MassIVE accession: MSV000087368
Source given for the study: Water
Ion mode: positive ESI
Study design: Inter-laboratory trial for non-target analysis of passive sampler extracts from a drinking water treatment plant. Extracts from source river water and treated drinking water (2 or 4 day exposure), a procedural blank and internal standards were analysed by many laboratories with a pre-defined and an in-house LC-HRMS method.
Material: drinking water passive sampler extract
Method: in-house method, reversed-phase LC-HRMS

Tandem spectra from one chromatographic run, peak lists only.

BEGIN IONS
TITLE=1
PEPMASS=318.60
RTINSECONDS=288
164.8736 10
169.0585 16
182.0398 16
213.0440 71
214.0472 10
231.0566 11
239.0590 8
243.0521 9
257.0702 17
271.0513 38
299.0402 9
315.0759 100
316.0810 27
317.0527 36
END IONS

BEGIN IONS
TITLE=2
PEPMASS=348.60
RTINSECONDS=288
112.0976 66
113.1032 73
113.1062 97
199.0128 38
227.0621 31
245.0677 60
245.0721 36
273.0589 70
273.0635 80
273.0705 56
303.0251 53
331.0706 100
331.0833 33
347.0138 34
END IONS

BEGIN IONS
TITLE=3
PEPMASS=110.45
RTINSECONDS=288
54.0330 4
55.9338 67
56.9410 65
57.9337 16
58.0642 66
59.0719 19
59.9285 7
60.9852 4
70.9401 5
72.9369 100
80.0479 5
81.0433 5
81.9355 11
97.9666 6
END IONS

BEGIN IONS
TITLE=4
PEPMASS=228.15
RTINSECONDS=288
56.0473 100
72.9369 54
77.0359 41
77.0396 40
86.0576 36
93.0647 43
93.0674 63
102.0548 92
113.9588 37
113.9618 59
132.0646 89
137.9629 44
160.0601 51
224.1311 42
END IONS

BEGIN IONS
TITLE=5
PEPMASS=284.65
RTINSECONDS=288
56.0483 4
60.0438 4
74.0598 6
86.0589 12
88.0381 6
102.0534 4
114.0532 17
132.0646 100
133.0668 4
160.0601 65
161.0617 3
END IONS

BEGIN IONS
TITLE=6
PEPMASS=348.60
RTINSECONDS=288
112.0961 34
113.1047 85
113.1077 59
113.1106 43
187.0479 26
197.0313 25
245.0611 31
245.0721 50
273.0659 85
303.0276 38
303.0349 32
331.0706 100
331.0833 28
347.0138 31
END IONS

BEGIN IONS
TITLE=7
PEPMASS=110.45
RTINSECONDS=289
53.9382 4
54.9460 5
55.9339 83
56.9421 100
57.9337 18
58.0642 65
59.0709 17
59.9275 5
59.9296 6
72.9369 71
80.0479 5
81.0433 6
81.9368 17
97.9667 10
END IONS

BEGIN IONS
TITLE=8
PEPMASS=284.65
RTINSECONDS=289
56.0484 3
60.0438 3
74.0586 7
86.0590 10
88.0394 5
102.0520 3
102.0548 3
114.0533 14
132.0647 100
133.0668 4
160.0602 58
161.0635 2
END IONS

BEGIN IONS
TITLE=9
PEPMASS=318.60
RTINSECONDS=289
169.0531 12
182.0380 13
182.0418 14
213.0421 52
243.0566 14
271.0468 22
271.0514 27
299.0475 13
315.0760 100
315.0835 88
316.0811 17
316.0861 11
317.0503 26
317.0553 38
END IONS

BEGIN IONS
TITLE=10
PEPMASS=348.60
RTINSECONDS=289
112.0962 44
112.0991 31
113.1047 90
187.0499 31
245.0656 39
245.0700 67
273.0613 72
273.0683 66
273.0729 41
303.0252 33
331.0605 39
331.0707 100
331.0783 79
347.0165 36
END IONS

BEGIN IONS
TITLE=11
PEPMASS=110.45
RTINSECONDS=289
54.0331 5
54.9460 5
55.9339 82
56.9411 100
57.9348 15
58.0642 68
59.0720 19
59.9285 6
71.9297 4
72.9357 87
80.0467 4
81.0420 5
81.9368 16
97.9667 9
END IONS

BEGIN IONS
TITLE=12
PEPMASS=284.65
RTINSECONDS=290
56.0484 4
60.0427 4
74.0586 7
86.0590 11
88.0381 7
102.0534 4
114.0533 16
132.0647 100
133.0668 3
160.0602 57
161.0617 2
END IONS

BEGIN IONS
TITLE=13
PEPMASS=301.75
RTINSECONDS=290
56.0484 11
60.0427 8
74.0586 17
74.0611 9
86.0603 17
88.0368 9
102.0534 9
114.0533 22
115.0555 9
132.0631 100
133.0668 42
160.0584 63
161.0617 29
174.0749 6
END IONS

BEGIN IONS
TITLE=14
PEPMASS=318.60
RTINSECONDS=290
164.8755 14
169.0513 18
182.0380 23
182.0437 17
213.0421 55
271.0398 35
271.0468 39
315.0760 100
315.0960 23
316.0736 18
316.0836 23
317.0478 27
317.0553 37
317.0653 16
END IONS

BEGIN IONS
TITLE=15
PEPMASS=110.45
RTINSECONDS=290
54.9472 5
55.9339 82
56.0484 5
56.9422 82
57.9338 22
58.0643 68
59.0710 20
59.9297 9
72.9370 100
77.0385 5
80.0480 5
81.0422 7
81.9356 15
97.9682 11
END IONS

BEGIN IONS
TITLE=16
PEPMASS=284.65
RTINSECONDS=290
56.0484 4
60.0439 3
74.0588 6
86.0591 11
88.0382 6
102.0536 4
114.0535 16
132.0649 100
133.0670 3
160.0587 61
161.0638 2
END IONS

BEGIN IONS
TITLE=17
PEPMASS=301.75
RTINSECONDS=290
56.0484 10
74.0588 15
74.0612 12
86.0578 21
88.0369 13
102.0536 10
114.0519 19
114.0549 18
115.0587 11
132.0649 100
133.0670 33
160.0587 52
160.0640 29
161.0638 30
END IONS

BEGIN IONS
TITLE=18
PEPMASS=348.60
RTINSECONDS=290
112.0963 42
112.0993 52
113.1049 100
187.0482 24
245.0659 27
245.0703 44
245.0769 25
273.0663 49
273.0733 26
331.0609 38
331.0737 55
331.0788 31
331.0839 25
347.0170 25
END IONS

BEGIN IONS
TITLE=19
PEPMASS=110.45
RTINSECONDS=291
54.0342 4
55.9329 58
56.9422 60
57.9338 17
58.0643 55
59.0720 16
59.9286 5
60.9853 4
70.9402 4
72.9358 100
80.0468 5
81.0447 4
81.9369 12
97.9654 6
END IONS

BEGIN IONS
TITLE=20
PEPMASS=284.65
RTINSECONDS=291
56.0484 3
60.0439 4
74.0588 6
86.0591 12
88.0382 6
102.0536 4
114.0535 15
132.0649 100
133.0638 2
133.0670 3
160.0587 60
END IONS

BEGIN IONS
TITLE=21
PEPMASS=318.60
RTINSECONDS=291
164.8721 8
169.0516 14
182.0420 15
213.0465 40
231.0570 7
239.0616 7
243.0547 8
257.0729 9
271.0471 37
289.0528 7
299.0456 13
315.0790 100
316.0816 15
317.0557 27
END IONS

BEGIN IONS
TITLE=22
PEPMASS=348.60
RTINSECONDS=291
113.1064 100
113.1094 44
187.0482 45
187.0520 32
197.0317 29
227.0562 29
245.0659 37
245.0703 35
245.0747 34
273.0663 68
273.0710 52
331.0660 70
331.0737 86
347.0223 36
END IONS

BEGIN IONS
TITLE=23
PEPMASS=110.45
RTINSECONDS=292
54.0321 4
54.9461 5
55.9339 80
56.9422 100
57.9338 17
58.0642 70
59.0720 20
59.9297 6
71.9274 4
72.9358 91
80.0480 4
81.0434 6
81.9369 18
97.9682 11
END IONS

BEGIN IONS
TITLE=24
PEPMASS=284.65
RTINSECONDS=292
56.0484 4
60.0439 4
74.0587 8
86.0591 13
88.0382 9
102.0550 4
104.0688 2
114.0534 15
132.0648 100
133.0670 3
160.0604 62
161.0619 3
END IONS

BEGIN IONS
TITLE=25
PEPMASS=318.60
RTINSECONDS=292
164.8757 11
213.0423 48
213.0485 37
231.0548 14
257.0774 11
271.0401 10
271.0471 36
315.0764 75
315.0839 100
315.0938 13
316.0865 15
317.0531 35
317.0581 22
317.0631 19
END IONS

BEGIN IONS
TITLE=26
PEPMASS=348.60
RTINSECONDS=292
112.0963 39
113.1048 100
113.1093 63
187.0501 43
199.0111 32
245.0703 43
245.0747 35
273.0616 40
273.0663 58
273.0709 28
303.0280 31
331.0659 64
331.0710 71
331.0761 46
END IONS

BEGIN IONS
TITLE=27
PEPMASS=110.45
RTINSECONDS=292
55.9339 72
56.9411 71
57.9338 19
58.0653 68
59.0720 18
59.9286 6
60.9864 4
70.0632 4
70.9414 4
71.9286 4
72.9358 100
81.0421 4
81.9369 12
97.9654 8
END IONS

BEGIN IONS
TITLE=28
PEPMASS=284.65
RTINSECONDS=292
56.0484 4
60.0428 4
74.0599 7
86.0591 10
88.0382 7
102.0521 4
114.0534 14
132.0648 100
133.0686 3
160.0586 62
161.0619 2
END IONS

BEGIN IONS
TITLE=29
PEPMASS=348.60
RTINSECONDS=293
112.0978 46
113.1033 98
113.1063 85
113.1123 37
245.0681 57
245.0747 45
273.0639 80
273.0732 37
303.0231 46
303.0305 41
327.0778 36
331.0685 85
331.0736 100
347.0169 34
END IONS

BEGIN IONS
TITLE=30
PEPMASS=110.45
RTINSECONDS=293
54.0331 5
55.9339 72
56.9421 100
57.9338 17
58.0642 66
59.0720 19
59.9297 7
60.9852 4
70.9401 5
71.9285 5
72.9358 95
81.0446 5
81.9355 14
97.9667 9
END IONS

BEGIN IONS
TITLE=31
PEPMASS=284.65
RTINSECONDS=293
56.0484 3
60.0427 3
74.0587 7
86.0590 10
88.0394 7
102.0549 4
114.0533 14
132.0647 100
133.0669 3
160.0585 58
161.0618 3
END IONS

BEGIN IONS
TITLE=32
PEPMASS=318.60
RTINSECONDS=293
57.0683 8
84.9607 8
164.8701 14
169.0532 24
182.0399 17
213.0442 67
231.0504 10
243.0501 10
257.0727 16
271.0468 48
299.0428 11
315.0811 100
316.0837 13
317.0554 60
END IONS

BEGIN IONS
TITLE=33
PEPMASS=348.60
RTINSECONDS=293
73.0461 28
112.0977 38
113.1048 100
187.0499 33
213.0401 29
245.0657 36
245.0701 33
273.0614 41
273.0660 50
273.0707 43
303.0229 32
331.0606 32
331.0708 61
331.0759 43
END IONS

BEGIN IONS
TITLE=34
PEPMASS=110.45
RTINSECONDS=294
54.0331 5
54.9461 5
55.9339 79
56.9411 81
57.9338 17
58.0642 71
59.0720 22
59.9297 8
70.9413 5
72.9370 100
80.0480 5
81.0433 6
81.9368 15
97.9681 8
END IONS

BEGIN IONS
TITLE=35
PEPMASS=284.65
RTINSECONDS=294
56.0494 3
60.0438 4
74.0587 8
86.0590 14
88.0394 6
102.0535 4
114.0533 17
132.0647 100
133.0669 4
160.0585 60
161.0636 3
END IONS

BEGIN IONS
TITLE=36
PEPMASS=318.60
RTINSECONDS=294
98.9795 9
153.0658 12
164.8719 27
169.0532 17
182.0437 22
213.0462 60
243.0523 11
254.8670 9
257.0749 12
271.0492 44
299.0428 16
315.0836 100
316.0812 13
317.0554 29
END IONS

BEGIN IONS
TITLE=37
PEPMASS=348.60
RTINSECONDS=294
112.0977 57
113.1048 100
113.1092 64
164.8683 35
164.8719 32
245.0701 34
245.0745 35
258.0280 44
273.0637 69
273.0684 58
303.0229 35
331.0657 76
331.0733 58
331.0810 44
END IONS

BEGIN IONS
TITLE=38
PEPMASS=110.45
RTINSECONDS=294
54.9460 6
55.9338 93
56.9421 100
57.9348 16
58.0642 74
59.0709 20
59.0730 20
59.9285 7
72.9369 97
81.0445 6
81.9354 13
81.9380 12
97.9639 6
97.9666 10
END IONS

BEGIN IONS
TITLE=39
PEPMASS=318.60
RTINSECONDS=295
164.8718 14
169.0494 18
182.0436 18
213.0379 35
213.0440 70
213.0542 15
243.0565 14
271.0466 51
271.0512 37
315.0809 100
316.0735 15
317.0426 15
317.0526 36
317.0601 23
END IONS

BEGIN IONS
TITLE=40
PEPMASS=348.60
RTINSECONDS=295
112.0976 55
113.1061 100
113.1091 64
187.0498 30
197.0333 39
199.0088 33
245.0699 37
273.0565 38
273.0635 62
273.0681 50
303.0226 30
331.0628 62
331.0679 79
331.0756 47
END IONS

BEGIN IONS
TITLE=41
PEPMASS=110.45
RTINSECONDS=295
54.0320 4
54.9460 4
55.9338 67
56.9421 100
57.9348 14
58.0642 58
59.0719 17
59.9274 6
60.9852 4
71.9297 4
72.9357 52
81.0445 5
81.9367 11
97.9666 10
END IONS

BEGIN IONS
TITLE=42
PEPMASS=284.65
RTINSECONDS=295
56.0494 3
60.0438 4
74.0586 7
86.0589 12
88.0381 6
102.0534 5
104.0700 2
114.0532 15
132.0646 100
133.0668 4
160.0601 59
161.0616 3
END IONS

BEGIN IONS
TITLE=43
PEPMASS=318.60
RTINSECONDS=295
138.0503 10
164.8718 15
169.0567 13
182.0417 18
213.0461 70
214.0431 10
243.0521 15
254.8623 11
255.0573 10
257.0680 11
271.0466 49
315.0759 100
316.0834 12
317.0576 39
END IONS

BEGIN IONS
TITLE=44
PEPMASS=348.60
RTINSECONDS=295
112.0976 53
112.1021 33
113.1076 100
187.0498 29
212.0227 30
215.0322 33
245.0699 40
258.0323 38
273.0612 55
273.0658 55
273.0705 30
331.0628 65
331.0679 63
331.0731 83
END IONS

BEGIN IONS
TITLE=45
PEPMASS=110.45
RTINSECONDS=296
54.9450 4
55.9339 66
56.9411 67
57.9337 15
58.0642 59
59.0720 21
59.9285 5
70.9413 5
72.9369 100
81.0433 5
81.9355 10
81.9380 9
97.9653 6
97.9695 6
END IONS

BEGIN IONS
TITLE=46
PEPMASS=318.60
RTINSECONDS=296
164.8701 17
182.0399 28
213.0380 52
213.0462 80
257.0726 17
271.0491 49
271.0537 36
315.0686 41
315.0760 100
315.0960 32
317.0453 28
317.0528 52
317.0578 35
317.0628 28
END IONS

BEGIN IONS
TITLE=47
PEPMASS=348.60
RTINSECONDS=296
112.0977 65
113.1047 100
187.0537 32
197.0354 37
199.0089 32
213.0318 31
245.0678 37
245.0722 36
273.0636 63
273.0706 63
331.0630 46
331.0681 56
331.0758 69
347.0192 36
END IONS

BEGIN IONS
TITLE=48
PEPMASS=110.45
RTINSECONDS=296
53.0377 4
55.9339 81
56.9421 78
57.9337 17
58.0642 70
59.0720 19
59.9285 5
59.9307 5
70.9389 5
70.9413 5
72.9369 100
80.0479 4
81.9355 12
97.9681 8
END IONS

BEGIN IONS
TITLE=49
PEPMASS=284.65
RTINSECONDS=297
56.0484 4
60.0438 3
74.0587 6
86.0590 12
88.0381 6
102.0534 5
114.0533 15
132.0647 100
133.0685 3
160.0584 60
161.0617 3
161.0653 2
END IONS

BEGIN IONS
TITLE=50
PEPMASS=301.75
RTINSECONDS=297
56.0473 10
60.0427 11
74.0587 13
86.0590 22
88.0381 12
102.0534 10
114.0518 19
115.0555 9
132.0631 100
133.0668 30
133.0701 29
160.0584 58
161.0617 26
174.0731 10
END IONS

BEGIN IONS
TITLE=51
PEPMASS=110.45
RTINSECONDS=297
53.0377 4
54.9460 4
55.9339 68
56.9421 100
57.9337 14
58.0642 59
59.0720 15
59.9296 4
60.9852 4
72.9357 58
80.0479 4
81.0446 5
81.9368 16
97.9667 10
END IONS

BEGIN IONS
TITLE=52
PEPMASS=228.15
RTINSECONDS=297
56.0473 99
56.0505 86
72.9357 46
77.0371 58
79.0525 47
93.0688 82
102.0506 56
102.0534 57
102.0563 58
107.0471 44
113.9604 51
132.0614 78
132.0647 100
132.0679 50
END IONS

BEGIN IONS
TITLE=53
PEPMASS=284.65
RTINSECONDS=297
56.0484 3
60.0438 4
74.0599 8
86.0590 11
88.0381 6
102.0534 4
114.0533 18
132.0647 100
133.0668 3
160.0602 60
161.0635 2
END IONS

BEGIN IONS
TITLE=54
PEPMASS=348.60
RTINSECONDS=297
112.0947 31
113.1062 100
141.0071 34
187.0499 39
195.0245 35
197.0353 31
215.0426 38
245.0766 35
273.0613 56
273.0659 31
273.0706 57
331.0579 33
331.0630 59
331.0707 80
END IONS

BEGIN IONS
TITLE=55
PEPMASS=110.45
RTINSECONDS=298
53.0367 4
53.9382 5
55.9339 91
56.9411 98
57.9348 17
58.0642 68
59.0720 20
59.9296 7
72.9357 100
80.0479 5
81.0420 6
81.9368 18
93.0430 4
97.9667 13
END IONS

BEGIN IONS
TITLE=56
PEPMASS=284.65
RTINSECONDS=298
56.0484 4
60.0416 3
60.0438 3
74.0574 5
74.0599 6
86.0590 11
88.0381 6
102.0548 4
114.0533 16
132.0647 100
133.0668 4
160.0584 54
161.0617 2
END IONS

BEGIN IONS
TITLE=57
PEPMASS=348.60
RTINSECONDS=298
112.0962 49
112.1021 36
113.1062 100
187.0499 45
213.0277 30
215.0261 32
215.0426 30
245.0656 34
258.0301 33
273.0590 46
273.0636 43
331.0681 54
331.0732 67
347.0192 29
END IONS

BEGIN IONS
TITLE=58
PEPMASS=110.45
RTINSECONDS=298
53.0388 5
55.9339 79
56.9411 77
57.9327 16
58.0653 74
59.0720 21
59.9297 6
60.9864 5
70.9402 5
72.9358 100
80.0480 6
81.0421 6
81.9369 12
97.9668 6
END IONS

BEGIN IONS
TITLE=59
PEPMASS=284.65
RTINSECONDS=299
56.0484 4
60.0439 4
74.0587 6
86.0591 11
88.0382 6
102.0550 3
114.0549 14
132.0648 100
133.0686 4
160.0586 63
161.0601 2
161.0637 3
END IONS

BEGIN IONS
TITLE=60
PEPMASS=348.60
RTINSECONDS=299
112.0963 40
112.0993 42
113.1048 100
113.1078 56
187.0539 37
195.0228 39
245.0724 38
273.0593 38
273.0663 49
303.0231 38
329.0968 39
331.0634 56
331.0736 63
347.0169 40
END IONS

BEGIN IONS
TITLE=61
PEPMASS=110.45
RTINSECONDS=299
55.9339 70
56.9411 100
57.9338 18
58.0642 64
59.0720 22
59.9297 6
60.9853 5
71.9274 5
71.9298 5
72.9358 66
80.0480 4
81.9356 14
93.0431 5
97.9682 9
END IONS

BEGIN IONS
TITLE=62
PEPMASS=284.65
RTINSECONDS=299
56.0484 4
60.0439 4
74.0587 10
86.0591 11
88.0382 6
102.0550 4
114.0534 17
132.0648 100
133.0670 3
160.0586 64
161.0619 2
161.0655 2
END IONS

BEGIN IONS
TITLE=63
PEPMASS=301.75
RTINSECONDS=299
56.0463 10
74.0587 17
74.0611 13
86.0578 25
88.0382 12
114.0534 31
132.0648 100
133.0670 37
146.0783 11
160.0586 62
160.0639 29
161.0619 30
174.0714 10
174.0751 12
END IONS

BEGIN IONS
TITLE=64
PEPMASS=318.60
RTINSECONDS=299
98.9838 12
164.8684 12
169.0533 12
182.0382 13
213.0443 48
214.0475 12
231.0484 11
257.0728 12
271.0517 44
299.0454 15
315.0764 100
316.0764 11
316.0864 13
317.0531 32
END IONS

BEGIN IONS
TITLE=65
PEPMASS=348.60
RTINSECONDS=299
112.0948 50
112.0993 40
113.1063 100
164.8703 34
169.0387 30
187.0481 39
195.0208 30
197.0356 40
245.0658 32
245.0702 30
273.0639 62
331.0685 63
331.0761 42
347.0117 32
END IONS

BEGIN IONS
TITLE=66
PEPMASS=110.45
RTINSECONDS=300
55.9339 75
56.9422 100
57.9338 17
58.0642 72
59.0677 6
59.0720 24
59.9297 7
71.9262 5
72.9358 79
81.0421 5
81.9368 14
93.0431 5
97.9640 6
97.9681 12
END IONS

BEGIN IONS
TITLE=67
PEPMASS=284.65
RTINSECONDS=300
56.0484 4
60.0428 4
74.0587 7
86.0590 11
88.0368 7
102.0535 4
114.0549 14
132.0648 100
133.0669 4
160.0585 57
161.0618 3
END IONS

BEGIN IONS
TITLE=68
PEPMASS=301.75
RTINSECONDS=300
74.0587 17
86.0590 20
88.0368 13
102.0549 11
114.0534 28
132.0632 100
133.0669 35
133.0702 20
146.0766 12
160.0585 58
161.0583 15
161.0618 23
174.0695 11
174.0751 14
END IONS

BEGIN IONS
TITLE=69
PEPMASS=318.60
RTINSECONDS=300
164.8756 14
169.0533 16
213.0402 65
213.0525 24
231.0590 14
271.0377 19
271.0493 36
315.0713 75
315.0788 100
315.0862 38
316.0764 14
316.0863 19
317.0505 31
317.0605 42
END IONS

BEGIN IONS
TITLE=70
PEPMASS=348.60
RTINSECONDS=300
112.0963 59
113.1063 100
171.0175 30
197.0375 38
199.0111 67
199.0150 35
215.0304 30
215.0366 33
245.0658 39
273.0569 30
273.0638 40
316.0439 32
331.0709 61
331.0811 30
END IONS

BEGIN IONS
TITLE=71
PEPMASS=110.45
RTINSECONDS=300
54.9461 5
55.9339 74
56.9411 99
57.9338 16
58.0642 65
59.0720 18
59.9286 5
70.9402 4
71.9274 6
72.9358 100
81.0421 4
81.9355 13
93.0431 4
97.9681 11
END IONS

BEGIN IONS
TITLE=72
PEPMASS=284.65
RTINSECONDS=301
56.0473 3
56.0494 3
60.0438 4
74.0599 7
86.0577 10
88.0368 6
102.0535 3
102.0563 3
114.0534 15
132.0648 100
133.0669 4
160.0585 52
161.0601 2
161.0636 2
END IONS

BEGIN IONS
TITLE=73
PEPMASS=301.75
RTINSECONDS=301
56.0494 9
60.0428 11
74.0587 13
86.0590 18
88.0355 9
88.0382 11
102.0521 10
114.0519 19
132.0632 100
133.0669 28
160.0585 65
161.0601 24
161.0636 21
174.0751 13
END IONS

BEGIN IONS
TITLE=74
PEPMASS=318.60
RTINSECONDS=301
98.9782 11
154.0139 10
164.8720 10
169.0533 11
182.0400 19
213.0422 64
231.0526 11
271.0446 30
271.0539 31
272.0510 10
299.0405 12
315.0738 100
316.0789 18
317.0530 40
END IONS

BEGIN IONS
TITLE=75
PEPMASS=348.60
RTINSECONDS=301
112.0963 35
112.1007 36
113.1048 100
213.0299 28
245.0614 22
245.0724 39
273.0546 23
273.0592 31
273.0638 46
303.0230 27
327.0751 24
329.0967 30
331.0658 39
331.0735 60
END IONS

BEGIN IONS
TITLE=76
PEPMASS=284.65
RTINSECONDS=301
56.0495 4
60.0428 3
74.0587 7
86.0591 12
88.0382 6
102.0536 4
114.0534 16
132.0648 100
133.0670 3
160.0586 60
161.0619 3
END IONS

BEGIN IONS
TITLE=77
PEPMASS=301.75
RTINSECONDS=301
56.0484 14
74.0587 14
86.0591 22
88.0369 13
102.0536 11
102.0564 11
114.0519 26
132.0648 100
133.0670 33
146.0784 12
160.0586 67
161.0619 26
161.0691 11
174.0733 14
END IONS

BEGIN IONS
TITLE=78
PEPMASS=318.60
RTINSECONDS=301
164.8703 12
169.0515 13
169.0588 11
182.0363 14
182.0439 13
213.0444 51
271.0448 24
271.0517 27
315.0789 100
315.0889 43
315.0964 14
316.0865 19
317.0507 33
317.0582 24
END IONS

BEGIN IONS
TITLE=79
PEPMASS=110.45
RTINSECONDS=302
53.9372 4
55.9339 69
56.9411 100
57.9338 15
57.9381 4
58.0643 69
59.0710 18
59.9286 6
59.9308 5
71.9286 4
72.9370 83
80.0480 6
81.9356 13
97.9668 10
END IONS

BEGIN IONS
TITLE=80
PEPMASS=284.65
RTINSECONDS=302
56.0484 4
60.0428 4
74.0587 7
86.0591 11
88.0382 6
102.0536 4
114.0534 17
132.0648 100
133.0654 3
160.0586 60
161.0619 3
END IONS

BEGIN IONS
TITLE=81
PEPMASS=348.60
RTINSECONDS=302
112.0978 46
113.1049 100
187.0501 31
195.0189 25
197.0376 32
199.0191 31
273.0594 32
273.0663 33
303.0256 35
303.0378 28
331.0634 31
331.0685 55
331.0737 47
347.0170 36
END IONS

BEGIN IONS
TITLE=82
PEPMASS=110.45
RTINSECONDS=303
54.9451 4
55.9339 70
56.9412 100
57.9338 15
58.0643 53
58.0686 8
59.0721 21
59.9286 7
60.9853 5
71.9286 5
72.9370 73
80.0481 5
81.9356 13
97.9669 8
END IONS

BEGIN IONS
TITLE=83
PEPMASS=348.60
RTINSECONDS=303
112.0964 51
113.1034 95
113.1064 100
187.0502 33
245.0660 29
272.0443 29
273.0618 35
273.0664 38
273.0710 36
327.0754 33
329.0970 28
331.0636 43
331.0687 53
342.0089 28
END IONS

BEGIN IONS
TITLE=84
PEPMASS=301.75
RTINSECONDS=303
56.0474 8
60.0428 7
74.0588 14
86.0591 24
88.0369 10
88.0396 15
102.0522 8
114.0535 28
132.0633 100
133.0654 29
146.0784 11
160.0587 63
161.0602 24
174.0734 17
END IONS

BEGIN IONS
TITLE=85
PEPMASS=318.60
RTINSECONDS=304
153.0695 8
164.8685 14
169.0479 12
182.0402 19
213.0445 62
231.0486 11
243.0482 11
257.0685 13
271.0449 32
289.0529 10
299.0480 14
315.0791 100
316.0767 18
317.0533 46
END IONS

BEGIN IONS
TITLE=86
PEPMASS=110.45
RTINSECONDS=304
54.9461 4
55.9339 61
56.9411 70
57.9338 15
58.0643 72
59.0720 17
59.9275 5
70.9402 5
71.9274 4
72.9358 100
80.0468 4
81.0434 5
81.9369 11
97.9668 5
END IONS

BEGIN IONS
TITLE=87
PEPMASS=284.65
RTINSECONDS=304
56.0484 3
60.0439 3
74.0588 6
86.0591 13
88.0382 7
102.0536 3
114.0535 15
132.0649 100
133.0654 3
133.0687 3
160.0587 57
161.0638 2
END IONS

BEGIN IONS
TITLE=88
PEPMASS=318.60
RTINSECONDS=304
182.0382 26
213.0403 78
213.0506 41
213.0547 18
271.0448 31
271.0495 45
271.0564 33
299.0407 16
315.0765 100
316.0766 17
316.0841 18
317.0482 35
317.0582 22
317.0632 31
END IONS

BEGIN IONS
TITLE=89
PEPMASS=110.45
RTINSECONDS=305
55.9339 80
56.9411 100
57.9328 18
58.0643 71
59.0720 22
59.9286 8
60.9864 4
70.9414 4
71.9286 5
72.9358 86
80.0468 5
80.0493 5
81.9369 13
97.9682 8
END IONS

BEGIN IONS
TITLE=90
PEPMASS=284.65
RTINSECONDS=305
56.0484 4
60.0439 5
74.0588 9
74.0624 2
86.0591 14
88.0382 6
102.0536 4
114.0535 16
132.0649 100
133.0670 4
160.0587 63
161.0620 2
END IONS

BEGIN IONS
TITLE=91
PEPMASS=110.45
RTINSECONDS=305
54.9451 4
55.9340 77
56.9412 100
57.9339 19
57.9381 6
58.0643 79
59.0721 21
59.9287 5
59.9308 5
60.9864 4
71.9287 4
72.9371 63
81.9369 14
97.9669 8
END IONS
